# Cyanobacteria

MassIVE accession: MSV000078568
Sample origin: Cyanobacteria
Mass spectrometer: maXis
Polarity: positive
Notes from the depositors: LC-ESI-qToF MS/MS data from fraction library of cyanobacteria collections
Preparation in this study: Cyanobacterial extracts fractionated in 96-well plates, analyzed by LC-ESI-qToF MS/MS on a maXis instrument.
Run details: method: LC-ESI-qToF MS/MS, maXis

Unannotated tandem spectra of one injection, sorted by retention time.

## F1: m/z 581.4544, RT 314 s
strong (>30%): 165.0842 199.0997 205.0178 206.9171 226.0332 233.0798 235.0467 245.1205 263.1348 265.1725 277.8561 287.1415 288.9283 292.0624 293.2079 307.1599 314.1613 323.2207 336.2553 350.1766 417.8775 432.1923 437.6667 440.1308 475.2545 516.7404 566.8683 579.4371

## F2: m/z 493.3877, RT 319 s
strong (>30%): 155.0640 155.1087 156.0743 160.0601 200.0952 221.1352 229.0654 247.0219 254.9989 266.1913 288.9285 291.1858 292.1953 292.9987 305.1717 310.1425 312.0099 313.1710 336.2518 343.0113 373.1935 383.1630 402.8089 404.0240 413.2649 454.2292 491.1256 491.3153

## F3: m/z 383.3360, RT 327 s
strong (>30%): 271.1526
medium (5-30%): 113.1297 121.0738 123.0588 127.1007 154.0841 165.0878 166.0881 177.1065 183.1185 189.0311 209.1130 211.0658 227.1237 254.2017 268.2635 271.0479 272.1597 277.2129 279.9733 293.1314 307.1111 317.2036 331.2199 341.1559 344.1067 355.1976 358.1917

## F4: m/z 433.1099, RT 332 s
strong (>30%): 167.0407 238.8111 281.1896 396.0609 397.0703 399.8337 431.1950
medium (5-30%): 144.9232 145.0574 163.1056 172.0314 197.0771 203.9729 211.0307 226.9403 277.0799 288.9345 312.0021 312.7056 315.0856 318.2375 335.2409 343.2169 349.1674 393.1446 428.2988 430.2190 431.3014

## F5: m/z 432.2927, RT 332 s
strong (>30%): 395.0687 396.0757 397.0699
medium (5-30%): 116.0224 147.0899 158.9689 167.0819 174.0289 193.0800 209.7722 211.0019 223.0596 226.9517 247.1340 256.0960 280.0362 280.8994 285.0931 286.1370 322.0799 333.0982 336.1162 340.0939 374.1238 380.1181 398.0725 430.0595 430.2084

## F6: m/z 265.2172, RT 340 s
strong (>30%): 95.0822 97.0994 165.1223 174.9016 177.0797 180.9470 181.0611 203.0644 204.9718 219.1239 220.1196 231.1147 241.1079 251.1044 262.9141 263.1221
medium (5-30%): 113.0936 184.0377 187.0767 194.1045 199.0657 203.1779 232.1203 232.1415 233.1585 245.2229 246.0058 249.2032

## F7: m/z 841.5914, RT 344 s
strong (>30%): 432.2257 434.2238
medium (5-30%): 433.2280 435.2257
weak (<5%): 396.2450 415.0336 436.2319

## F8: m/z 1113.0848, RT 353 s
strong (>30%): 565.9555 567.9474 569.9490
medium (5-30%): 219.0975 302.0088 308.0518 325.0406 395.0057 422.0657 438.0403 439.0497 445.4615 488.7593 495.9968 496.9861 498.9935 529.9742 530.9807 531.9753 533.9722 534.0972 566.9491 568.9572 570.9598 571.9412 572.9434 640.9417 753.1733

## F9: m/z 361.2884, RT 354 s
strong (>30%): 135.0379 147.0008 183.1249 188.7876 192.9973 209.0093 209.0957 230.1268 244.0965 255.0845 265.0332 265.1823 270.9070 278.1813 283.2255 286.3127 289.9541 294.1306 298.1642 307.0413 320.8997 328.9455 345.2446 359.2003

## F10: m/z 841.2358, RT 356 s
strong (>30%): 395.0712 431.0470 433.0455
medium (5-30%): 263.1169 285.1024 397.0687 399.0576 432.0494 432.2270 433.2325 434.0460 434.2252 435.0404
weak (<5%): 226.9525 263.0216 265.1205 287.1023 323.0738 353.1358 396.0754 398.0784 432.9425 433.1648 435.2277 436.0424 446.2348 522.8154 754.3591

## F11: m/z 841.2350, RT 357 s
strong (>30%): 431.0482 433.0458
medium (5-30%): 285.1014 395.0710 397.0686 432.0507 432.2253 434.0480 435.0421
weak (<5%): 263.1215 286.1033 396.0735 398.0706 399.0674 433.2260 434.2242 436.0456 437.0371

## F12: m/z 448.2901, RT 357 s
strong (>30%): 446.2375
medium (5-30%): 140.0557 162.0930 169.0893 209.1011 224.8853 224.9092 227.0183 237.1287 261.1237 263.1232 279.0312 290.1333 293.0491 330.1987 354.8467 360.2166 373.1235 373.8350 386.1403 388.8827 405.2201 410.2836 416.2065 423.0022 429.3993 432.8414 445.9948
